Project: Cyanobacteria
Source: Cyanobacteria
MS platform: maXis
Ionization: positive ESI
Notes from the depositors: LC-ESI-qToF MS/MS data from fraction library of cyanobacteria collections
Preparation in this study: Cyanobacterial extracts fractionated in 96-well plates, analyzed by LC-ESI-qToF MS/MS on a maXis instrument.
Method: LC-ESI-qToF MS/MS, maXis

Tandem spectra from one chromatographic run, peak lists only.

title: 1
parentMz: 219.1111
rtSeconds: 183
mz_values: [95.0869,101.0226,103.0209,106.9774,111.0420,119.0118,133.0568,134.9392,134.9554,142.1188,151.9966,154.0638,158.0229,165.0731,167.0609,170.9941,174.0344,176.0569,180.0593,180.9417,181.1104,192.0715,202.1444,203.1333,204.1103,209.1054,210.2236,217.0959]
intensity_values: [68,65,77,67,79,65,65,71,70,65,70,83,76,85,74,68,70,77,77,71,67,65,68,77,65,74,73,100]

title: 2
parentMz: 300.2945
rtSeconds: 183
mz_values: [105.0490,125.0557,140.1413,141.1429,148.0594,156.0376,162.9950,165.0918,170.0558,181.1211,184.0418,192.0991,219.1038,220.1008,221.1138,223.0923,225.0378,231.1428,233.1139,238.0538,240.1250,243.0205,247.1116,249.2406,263.7236,264.7330,281.1362,291.1659]
intensity_values: [57,54,79,50,61,68,54,62,54,83,52,52,67,89,100,73,49,51,51,62,49,54,52,57,50,57,51,62]

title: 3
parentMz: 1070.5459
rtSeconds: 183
mz_values: [150.0910,169.0942,215.1087,243.1114,280.1226,291.1489,295.1633,357.1761,367.1147,389.1897,391.1912,401.1463,477.1801,478.6943,629.2209,726.3750,826.2217,937.4077,939.4152,940.4197,941.4373,954.4111,1022.3972,1030.2209,1032.8611,1054.4917,1058.5305,1059.5123]
intensity_values: [70,32,30,32,32,36,56,59,30,32,32,38,31,44,37,31,38,38,100,70,46,36,32,42,30,41,92,44]

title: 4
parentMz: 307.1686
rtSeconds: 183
mz_values: [111.0420,124.0117,152.9477,174.9863,181.0782,182.0545,182.0804,185.1262,198.0774,206.0971,214.0707,214.1055,215.0751,216.0817,228.0846,230.9583,231.0983,233.1109,235.1178,250.0961,254.0366,256.0455,263.1324,272.8812,289.1847,305.1299,305.1594,305.1975]
intensity_values: [20,13,19,17,16,14,80,14,15,14,100,16,30,13,13,14,15,13,15,16,14,14,18,13,15,21,18,13]

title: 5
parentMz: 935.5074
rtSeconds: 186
mz_values: [150.0895,167.0797,187.1169,215.1142,243.1099,244.1102,268.1308,280.1338,295.1617,299.1570,308.1304,309.1257,325.2198,381.1738,382.1780,408.2412,420.1914,421.1923,495.1947,507.1719,537.2707,561.3348,703.3449,804.3848,917.4375,918.4383,919.4419,920.4752]
intensity_values: [19,6,7,29,42,5,8,7,16,6,6,5,7,9,7,5,34,11,5,5,8,5,5,5,100,68,28,6]

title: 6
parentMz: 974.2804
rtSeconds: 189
mz_values: [64.8821,159.0228,177.1121,197.0547,207.0897,215.0642,224.0492,238.1243,239.1224,252.1272,254.0062,271.0813,276.0808,325.2312,333.0857,354.0389,373.0802,499.1229,574.1462,626.9511,650.1212,653.1443,809.1585,927.4217,957.1938,971.4513,972.2019,972.4528]
intensity_values: [19,21,20,23,18,32,30,31,17,17,26,21,19,32,33,20,26,20,19,19,25,28,18,23,19,32,100,41]

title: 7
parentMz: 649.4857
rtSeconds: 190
mz_values: [205.1254,207.0038,219.1764,233.1629,234.1652,235.1727,242.0131,256.8869,295.1871,311.0569,319.1583,325.2248,325.2856,326.2287,327.2216,337.3713,349.1937,371.2026,387.6558,402.1434,415.2696,417.2626,483.1157,518.6987,535.6659,552.2518,556.6619,584.2560]
intensity_values: [6,4,3,16,7,5,3,3,3,3,4,100,4,42,7,3,3,4,3,3,7,4,3,3,3,4,3,4]

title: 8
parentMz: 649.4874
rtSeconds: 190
mz_values: [233.1628,234.1643,325.2251,326.2304,327.2318]
intensity_values: [20,3,100,25,8]

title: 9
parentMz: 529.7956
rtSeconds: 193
mz_values: [114.0527,142.0844,150.0899,170.0954,197.1263,215.1166,243.1123,250.1159,295.1682,308.1232,308.1561,326.1477,356.1801,361.6948,362.1842,363.1653,381.1810,426.2353,427.2248,427.7261,428.2241,428.7322,441.2227,441.7253,442.2232,477.2401,515.7676,516.2656]
intensity_values: [9,18,77,20,8,16,6,8,6,7,7,7,13,11,7,13,6,7,100,56,24,11,59,40,19,6,28,11]

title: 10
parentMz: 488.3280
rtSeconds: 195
mz_values: [71.0486,114.0912,120.0780,128.1062,151.1118,155.1114,156.1012,255.2369,264.1308,265.1377,276.0786,276.1324,277.1388,311.1243,325.2387,329.1739,359.6891,371.1970,384.7185,385.7220,395.0975,413.2382,414.2563,420.2029,464.0919,473.0987,476.2279,485.2062]
intensity_values: [44,49,75,59,59,45,85,46,47,64,100,51,84,52,50,44,47,47,85,48,64,46,52,45,71,53,47,46]

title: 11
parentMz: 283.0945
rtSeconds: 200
mz_values: [134.0642,136.1115,143.1050,145.1097,163.1071,175.1493,182.0677,182.1859,188.0623,205.1246,221.1518,222.1150,236.1625,239.0862,240.0868,241.0725,242.0841,243.1723,247.1311,247.1685,249.1397,263.7718,265.1798,269.0378,277.6990,281.0591,281.1336,281.1697]
intensity_values: [9,8,8,8,8,9,10,9,9,9,10,11,12,47,20,8,9,9,10,17,10,9,9,10,10,10,100,12]

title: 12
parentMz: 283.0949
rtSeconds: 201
mz_values: [127.1117,133.0636,153.0559,153.0914,155.0644,160.9562,161.0951,180.0565,184.1714,191.0026,193.0851,194.0875,205.1316,223.0883,235.1156,239.0865,239.1912,240.0887,241.0913,248.0447,251.2083,260.1093,263.2420,265.1398,265.2772,266.2131,267.1889,281.1339]
intensity_values: [8,9,9,8,9,8,8,9,9,8,8,8,17,14,11,76,9,8,8,8,9,9,8,9,8,8,12,100]

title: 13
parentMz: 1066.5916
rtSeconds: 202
mz_values: [150.0933,199.1558,219.2058,294.0869,295.0981,323.1137,327.0793,349.2085,356.1759,367.0764,414.9522,427.1430,445.2162,455.2421,512.2720,513.2996,516.0902,541.7452,587.7056,588.7387,869.7866,880.5856,1007.4069,1031.4153,1051.4877,1062.4260,1063.4163,1063.5266]
intensity_values: [68,63,68,62,77,62,68,62,92,63,66,72,63,62,68,63,65,72,85,63,74,68,68,65,68,88,100,72]

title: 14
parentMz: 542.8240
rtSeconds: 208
mz_values: [140.1067,150.0900,168.0999,183.1464,188.1143,196.1366,215.1158,321.1574,383.2358,391.1968,420.1863,440.2519,440.7500,441.2440,441.7436,454.2477,454.7487,455.2433,486.2243,498.5102,501.2546,526.6202,531.6290,532.1293,540.6345,541.1292,541.1701,541.2704]
intensity_values: [39,78,50,14,17,22,18,14,20,14,19,100,45,26,19,52,30,15,14,14,14,19,24,21,41,20,15,26]

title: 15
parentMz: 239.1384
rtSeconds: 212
mz_values: [62.9029,66.9130,111.0418,125.0576,134.9782,135.1147,139.1093,159.1204,162.9716,163.9800,180.9831,192.0656,193.9653,194.1233,196.9064,198.9533,202.9627,207.1266,208.0672,212.1437,213.9682,217.1975,218.0137,219.1702,220.0934,223.1632,223.1989,237.1444]
intensity_values: [31,30,55,41,39,32,33,34,69,29,100,37,34,39,32,30,30,29,31,35,34,31,33,31,31,63,31,98]

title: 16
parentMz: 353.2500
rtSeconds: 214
mz_values: [93.0674,95.0848,122.0709,133.0658,133.0957,136.0905,153.0508,155.0841,181.0753,200.0273,215.0382,218.1276,235.1480,237.1085,239.1243,241.1528,252.0131,273.1759,275.1245,277.1673,289.0737,291.1906,317.2141,324.6537,333.2062,335.2180,351.1711,351.2123]
intensity_values: [21,14,15,14,14,19,15,16,15,14,15,15,19,17,24,16,15,14,16,16,15,17,25,16,19,25,20,100]

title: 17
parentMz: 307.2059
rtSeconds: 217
mz_values: [131.0828,137.1306,139.0766,147.1042,149.0928,155.0694,157.1334,169.0890,171.1111,172.0915,175.0836,176.2073,179.1044,183.1141,191.1044,195.0927,205.1209,222.1508,227.7359,233.1497,245.1567,249.1086,287.1651,288.1644,289.1781,291.1929,300.1181,305.1721]
intensity_values: [11,10,10,10,12,11,14,10,10,10,11,13,10,10,10,12,17,10,10,10,10,12,11,16,15,13,10,100]

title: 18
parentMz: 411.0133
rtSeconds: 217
mz_values: [121.1075,138.0013,139.0790,146.0608,165.1318,168.1430,187.0539,202.1245,252.1366,271.0364,329.1777,335.1813,339.9022,349.2457,350.1725,353.1522,353.9171,354.9265,355.9128,378.8498,396.2855,407.1801,408.1969,408.2621,408.9887,409.1780,409.2105,409.2595]
intensity_values: [9,8,9,9,8,8,8,8,11,9,9,10,9,8,8,8,52,8,30,9,9,9,9,9,100,15,11,11]

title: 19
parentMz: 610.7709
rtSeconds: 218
mz_values: [141.0648,236.1414,242.0159,260.1288,281.1550,286.1240,306.1445,310.2187,315.1290,317.1349,319.1869,323.1390,323.6538,431.1429,436.9773,473.1607,478.1980,482.6741,530.1844,530.6747,531.1822,531.6911,534.1854,538.8079,541.2870,573.2482,607.2899,609.0746]
intensity_values: [44,42,51,39,42,49,52,50,52,48,42,39,43,44,48,48,39,46,42,43,100,65,56,38,40,53,48,40]

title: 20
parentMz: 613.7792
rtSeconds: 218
mz_values: [111.0462,173.0654,182.0762,244.0154,256.1092,272.0862,301.1398,308.1607,315.1318,335.1378,353.0839,356.0303,428.1188,473.1495,476.2197,514.2068,520.2589,530.6921,531.1912,531.6819,533.1935,571.8384,594.2139,607.8079,610.2358,610.7295,611.2374,612.2388]
intensity_values: [12,10,12,16,12,11,13,11,19,11,11,13,11,16,22,12,17,15,34,17,13,11,11,12,33,100,29,18]

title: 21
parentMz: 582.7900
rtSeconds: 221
mz_values: [114.0877,124.0760,127.0848,142.0846,168.1351,200.9716,215.1375,242.0193,252.1630,308.1597,384.2129,385.2113,421.2371,447.7564,468.0887,489.2123,489.7144,497.2126,503.2105,517.7454,534.2479,567.7535,568.2605,568.7563,569.2641,573.7308,579.7933,580.7812]
intensity_values: [33,42,35,34,29,33,35,45,31,66,52,43,30,56,43,42,39,31,35,38,40,47,45,43,100,33,32,51]

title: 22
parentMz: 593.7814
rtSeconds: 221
mz_values: [114.0903,137.0653,142.0831,167.0778,200.9726,215.1370,244.0187,252.1736,280.1590,308.1583,309.1599,384.2109,393.2493,405.0569,425.2347,447.1628,488.2153,489.2153,498.2185,568.2530,568.7546,569.7565,574.2449,581.7554,582.2526,582.7557,583.2545,583.7554]
intensity_values: [21,12,13,16,18,14,21,15,12,53,21,21,12,11,12,12,33,35,11,17,18,18,13,59,14,100,40,21]

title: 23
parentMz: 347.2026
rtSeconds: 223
mz_values: [133.1026,136.0860,137.0606,156.0275,159.0804,163.9930,189.1667,205.0495,227.1475,234.1846,249.1461,249.1827,251.0252,264.1211,265.1714,267.1477,270.1228,271.0428,276.0994,291.1954,293.2184,296.0254,327.1836,328.1527,331.1739,337.1773,345.1652,345.2116]
intensity_values: [37,37,30,36,38,34,31,32,41,34,32,63,32,36,32,45,41,36,31,46,32,34,33,31,49,39,100,42]

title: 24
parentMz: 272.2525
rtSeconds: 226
mz_values: [139.1141,140.1066,145.1121,146.0896,147.1038,153.9387,156.0275,156.1444,160.1098,168.0191,183.1355,183.1840,195.0954,195.9052,196.9097,209.1109,215.1376,221.0781,224.0742,235.1604,241.1344,249.0488,252.1587,252.2050,252.9146,253.1755,269.0314,270.2761]
intensity_values: [35,29,42,32,100,35,37,37,55,31,32,29,35,29,35,32,34,32,32,29,31,29,30,34,30,47,32,34]

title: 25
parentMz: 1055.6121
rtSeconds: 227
mz_values: [146.0537,228.9090,254.1509,281.0829,326.1479,331.1779,343.1761,360.1011,361.1121,373.1920,385.1325,451.2889,471.2681,499.1182,522.2039,574.0587,650.1165,781.0811,810.3767,831.7234,837.7269,868.8719,893.1940,898.8958,980.1831,1005.2800,1012.6834,1041.5417]
intensity_values: [90,67,73,68,72,65,73,70,78,78,73,72,68,80,65,77,78,82,65,67,78,65,70,75,70,72,67,100]

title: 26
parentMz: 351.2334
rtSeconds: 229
mz_values: [113.0583,153.0947,203.8430,212.2282,217.1186,223.2052,233.0258,235.1239,250.1117,253.1870,260.1222,261.1837,267.1381,273.1212,273.1438,276.0367,295.1701,305.1701,306.1688,307.2076,312.1391,313.2583,316.1572,318.2467,331.1873,335.2162,336.2207,349.1962]
intensity_values: [7,8,10,8,15,7,8,12,7,9,8,10,7,7,17,8,13,12,8,10,8,8,8,10,9,20,14,100]

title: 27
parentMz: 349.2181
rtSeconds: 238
mz_values: [97.0298,122.0556,128.0605,167.0633,168.8871,182.0866,188.0706,207.0868,207.1813,220.0554,244.2009,245.1505,251.2003,253.1870,258.1805,263.1581,281.2038,286.0767,293.1695,295.2007,299.1156,301.1362,305.1074,307.2074,310.1133,332.1745,333.2167,347.1808]
intensity_values: [34,21,23,36,30,24,21,20,23,20,20,21,41,23,23,21,32,33,25,21,25,20,20,20,22,23,21,100]

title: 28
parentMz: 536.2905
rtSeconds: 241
mz_values: [104.1025,150.0849,165.0551,184.9853,197.1525,221.1492,308.0348,308.1295,310.2430,319.1227,331.1197,338.1321,353.6711,367.1641,371.1681,376.6795,380.1758,449.1558,456.1004,461.7072,464.2357,475.2200,499.0911,514.8340,517.1942,518.7661,520.7581,533.6454]
intensity_values: [25,27,24,21,24,24,24,100,22,26,24,22,30,24,24,22,25,22,32,22,23,26,22,21,33,26,24,24]

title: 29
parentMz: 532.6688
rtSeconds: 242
mz_values: [120.0781,141.1002,150.0854,185.1682,212.1599,280.1524,302.1421,309.1216,315.1532,324.1498,327.1513,331.6958,334.1836,361.1251,364.1042,366.1617,367.1832,390.1600,405.7428,417.2503,422.2233,488.1025,490.2155,491.2269,498.5887,507.7457,518.2358,530.2887]
intensity_values: [57,37,86,56,100,37,59,53,37,60,36,36,37,35,36,69,48,50,42,47,40,37,44,59,40,37,38,42]

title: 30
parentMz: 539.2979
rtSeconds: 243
mz_values: [107.9616,134.0942,150.0906,153.0535,307.1098,308.1284,316.1678,345.6619,370.1373,376.1698,377.1742,395.9726,408.2029,455.7222,457.2361,460.2031,477.7061,498.7399,507.2794,510.0087,514.2433,520.2653,530.2687,536.2545,536.4661,536.7567,537.2604,537.7591]
intensity_values: [6,6,14,6,6,15,6,6,6,6,7,6,8,7,7,6,7,6,6,7,6,6,7,86,6,100,32,15]

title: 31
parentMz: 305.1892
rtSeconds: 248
mz_values: [152.9355,160.0738,163.0718,164.8967,165.1703,178.0698,180.0460,183.1008,201.0255,201.1694,204.1758,208.1884,215.0299,215.0853,217.1482,220.1738,223.1311,225.1245,232.1154,235.1241,236.1507,242.0907,251.2023,261.0800,266.9985,268.1445,285.1890,303.1522]
intensity_values: [38,45,55,38,44,43,39,41,36,49,37,39,67,47,39,33,37,33,45,41,36,39,52,41,46,49,35,100]

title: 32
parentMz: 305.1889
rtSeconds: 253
mz_values: [121.0199,131.0007,148.1247,165.1599,175.1415,189.1257,203.8969,207.1412,214.2539,218.1051,225.0705,226.2515,230.0999,230.1542,234.1847,235.1299,242.1121,245.0757,262.9806,263.1646,264.9434,268.1116,275.0851,287.2284,288.0393,289.1755,296.1556,303.1632]
intensity_values: [51,55,56,56,82,57,51,50,51,68,50,51,61,60,54,88,60,51,52,100,51,65,55,52,59,93,82,93]

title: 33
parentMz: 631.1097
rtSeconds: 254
mz_values: [165.0960,170.0973,203.0921,252.2062,284.2517,307.2284,335.2192,343.2497,364.9821,407.0536,413.0732,423.0313,453.2829,454.2859,466.1069,467.0998,467.1505,468.1041,477.7453,507.0598,557.1739,567.8229,583.7855,595.0959,596.1030,597.0912,628.3273,629.4086]
intensity_values: [15,18,20,17,19,18,15,14,16,16,14,15,16,21,34,14,15,22,14,14,16,14,15,100,53,51,18,17]

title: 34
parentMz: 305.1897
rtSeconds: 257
mz_values: [91.0567,112.0364,121.0595,123.0694,135.0757,142.0382,163.0921,185.0749,203.0398,206.8809,207.0727,209.0393,213.0294,215.9327,220.1797,221.1672,225.1486,230.1636,232.1669,244.0302,251.2012,262.1810,285.2196,289.0844,289.1724,290.1853,292.1075,302.9110]
intensity_values: [66,41,43,40,47,49,46,44,52,51,47,48,48,43,52,43,100,47,47,49,57,41,53,44,44,48,62,48]

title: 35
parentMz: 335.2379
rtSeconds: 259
mz_values: [91.0547,95.0558,123.0825,127.0714,135.0468,151.0752,159.1106,191.1127,197.7763,203.1077,209.9783,217.1186,238.1550,247.9915,263.1130,273.1752,278.1771,287.1657,291.1454,293.1740,298.1766,305.1457,316.1996,328.0015,332.1564,333.1279,333.1599,333.2018]
intensity_values: [38,34,39,40,38,54,34,43,34,35,44,39,47,34,38,62,40,35,46,60,35,43,35,39,42,38,47,100]

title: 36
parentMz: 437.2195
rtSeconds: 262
mz_values: [127.0805,133.9792,183.0632,189.0768,201.1554,252.0707,267.1873,271.0893,277.2190,282.7474,289.1083,300.8777,313.1355,315.1110,323.2168,327.1411,327.2491,352.2209,354.2372,357.6995,363.1673,390.1252,398.4723,401.2664,419.1559,421.8333,422.2954,435.1717]
intensity_values: [69,74,100,81,91,72,71,81,84,74,66,69,72,91,83,66,74,86,69,84,74,79,84,71,67,90,98,69]

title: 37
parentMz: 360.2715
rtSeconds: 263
mz_values: [59.0582,107.0846,121.0639,135.1104,137.1260,151.0705,213.1514,223.1756,247.1211,249.1905,265.1414,267.2880,267.9392,281.1897,284.0942,284.1575,296.1594,298.1047,304.2010,314.1787,318.1779,319.2226,340.1521,343.2389,345.2353,357.1687,358.1599,358.2263]
intensity_values: [43,52,42,68,37,46,44,39,41,57,39,41,36,61,41,100,37,40,48,40,43,41,44,37,47,37,38,41]

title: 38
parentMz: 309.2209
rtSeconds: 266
mz_values: [105.0669,133.1096,137.0234,141.0719,145.1026,148.0448,155.0694,169.0581,170.0090,174.9362,175.1179,179.1416,199.9149,203.9879,209.1514,220.0909,223.0982,225.0885,231.0853,261.0604,265.0828,271.2691,275.1908,277.2219,289.1758,291.1921,292.2438,307.1839]
intensity_values: [19,19,19,19,20,21,18,18,21,17,21,19,18,23,19,17,18,19,18,20,20,19,19,20,18,32,18,100]

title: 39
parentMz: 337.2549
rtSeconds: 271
mz_values: [59.0903,109.1000,133.1028,135.0456,150.0983,165.1304,179.9604,182.1521,194.0766,216.1168,219.1353,228.9933,251.1611,257.1518,257.9726,270.1623,271.0627,271.1676,279.1241,280.0893,287.0978,292.9073,299.0297,319.2224,320.2571,321.2601,335.1804,335.2169]
intensity_values: [4,5,4,4,4,4,8,6,5,4,4,4,4,4,4,4,4,4,4,4,4,4,4,5,67,15,10,100]

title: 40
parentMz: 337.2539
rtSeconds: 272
mz_values: [124.0294,125.0935,145.0978,166.9991,182.1538,195.1033,238.1888,261.1436,261.1891,262.1453,265.1930,268.0791,272.1057,273.1804,275.1248,294.9034,295.1803,301.2088,303.0008,307.1866,315.1140,317.2127,319.1867,320.2552,321.2589,335.1506,335.1808,335.2166]
intensity_values: [4,7,5,4,4,4,4,4,4,4,5,4,5,4,4,4,4,4,4,5,4,8,4,18,7,6,9,100]

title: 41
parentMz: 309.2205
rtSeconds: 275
mz_values: [107.9638,113.0202,119.0835,131.0669,151.0753,153.1250,175.1443,182.0814,193.1212,195.1337,201.1298,215.1670,216.1140,230.8857,244.1109,249.1936,257.7139,265.1834,269.0904,271.2070,273.1213,273.1772,281.1696,293.2036,294.1964,295.2244,306.0192,307.1829]
intensity_values: [33,23,25,28,25,25,27,25,26,25,30,31,30,27,28,23,37,23,27,28,23,23,31,23,36,44,23,100]

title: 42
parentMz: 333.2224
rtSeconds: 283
mz_values: [109.1001,122.0535,135.0595,151.1047,159.1057,163.1099,175.1100,179.8136,179.9626,189.1669,192.1184,205.1980,214.9177,215.1962,225.1214,233.1922,241.1563,249.1935,260.1063,270.1166,279.2372,283.0618,284.1075,287.1603,289.1680,296.1045,331.1448,331.1915]
intensity_values: [29,28,36,25,31,31,24,24,25,28,24,57,47,36,25,24,27,25,34,26,34,30,25,38,24,27,24,100]

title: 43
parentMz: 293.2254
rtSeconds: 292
mz_values: [100.9965,117.0697,131.0827,135.1177,136.9860,137.1304,142.0804,149.0538,151.1093,158.9599,160.1313,175.1045,177.0907,188.9203,195.0341,195.1370,198.0309,211.1372,214.0126,215.1842,226.9498,247.1657,254.0684,259.2047,270.1293,275.1906,291.1523,291.1899]
intensity_values: [15,17,19,31,15,18,23,19,18,23,28,18,19,22,15,16,18,20,15,21,15,16,15,16,17,29,15,100]

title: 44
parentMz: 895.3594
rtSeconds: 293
mz_values: [107.9679,215.0969,226.9559,267.1155,280.1327,284.1345,301.1675,328.2289,337.2380,356.2664,365.1763,406.2332,538.1106,567.1363,569.3900,577.1196,579.1057,580.8217,593.2150,639.3418,674.7767,715.5850,749.8757,799.2644,810.1389,848.9246,868.3080,869.3150]
intensity_values: [71,76,98,80,94,76,84,82,98,78,78,71,78,76,73,73,78,76,80,100,76,82,73,96,90,80,90,90]

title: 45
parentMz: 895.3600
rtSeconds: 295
mz_values: [135.0849,176.9718,220.1028,226.9558,292.1550,338.2347,347.2513,366.1581,398.1342,429.1036,457.2661,478.1719,610.1606,623.3831,651.3907,665.8000,684.4171,707.1940,719.0178,749.3196,755.4342,790.2415,796.7958,804.2333,845.1862,853.3299,867.3132,869.3062]
intensity_values: [56,56,68,55,56,55,55,59,64,63,60,55,56,58,60,73,66,77,71,67,53,60,56,95,56,75,100,73]

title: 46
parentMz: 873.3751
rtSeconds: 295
mz_values: [146.0975,217.1319,243.1439,245.1228,257.0688,285.0701,299.1384,364.2145,385.0771,390.2152,413.0752,428.1165,454.1299,455.1409,456.1442,482.1294,483.1300,551.1899,552.1878,556.1776,584.1701,601.1995,602.1954,629.2156,630.1914,698.2596,699.2653,845.3157]
intensity_values: [22,64,49,26,38,31,30,28,28,22,42,23,100,75,33,94,37,22,23,29,34,57,29,24,30,43,26,24]

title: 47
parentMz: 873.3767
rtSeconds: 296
mz_values: [217.1293,218.1298,235.1300,243.1424,245.1283,337.2301,348.1829,385.0775,390.2270,413.0680,414.0691,428.1311,454.1341,455.1363,455.1860,482.1302,518.7346,551.1780,585.1819,601.2012,602.2114,629.2005,670.7343,698.2575,727.2520,771.3544,845.3287,847.3192]
intensity_values: [28,24,29,37,31,35,29,48,34,56,24,37,100,34,26,71,24,35,28,69,38,41,32,44,35,27,24,26]

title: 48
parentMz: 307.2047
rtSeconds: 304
mz_values: [72.0605,101.0025,127.0802,135.0546,137.0908,141.0670,172.0965,177.1225,179.0854,179.9468,201.0166,206.2053,207.0436,207.1782,217.1154,219.0789,230.1661,235.1602,263.1578,264.0821,268.9593,269.1324,269.9035,287.2392,291.2070,295.0637,305.1687,305.2444]
intensity_values: [5,5,7,5,5,6,6,5,5,5,6,5,5,5,5,6,5,5,5,6,5,5,7,7,7,5,100,9]

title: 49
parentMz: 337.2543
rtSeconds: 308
mz_values: [49.9652,149.0588,187.0729,224.1070,229.1859,235.2001,251.1988,261.1407,266.2051,273.1803,285.1281,293.1354,301.2087,308.9541,317.1359,317.2072,319.2184,320.2547,322.2378,335.0865,335.2178,335.2743]
intensity_values: [6,6,4,4,4,5,4,4,4,4,4,6,4,5,5,3,5,4,5,5,100,6]

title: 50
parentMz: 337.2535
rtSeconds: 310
mz_values: [127.0756,129.0690,139.0764,143.0834,150.9967,164.1202,173.1398,191.0600,198.9364,206.1423,207.0607,223.0353,243.1317,254.0741,257.1034,271.1211,273.1832,275.1672,277.0987,301.2082,317.1589,319.9796,321.3126,322.2694,326.8772,335.2161,335.3338,335.6655]
intensity_values: [5,4,5,4,4,5,4,7,5,5,5,5,4,5,4,4,5,5,5,5,9,5,6,4,4,100,7,5]

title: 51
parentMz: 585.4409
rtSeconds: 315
mz_values: [95.0461,196.0000,279.0941,315.1884,316.1921,321.2418,328.2107,345.1847,361.2387,398.2334,444.3180,449.2656,451.1523,453.1849,468.2180,472.1584,509.2853,522.3036,569.2994,583.3105]
intensity_values: [8,10,8,100,24,8,8,8,8,13,10,7,8,9,10,8,8,9,8,10]
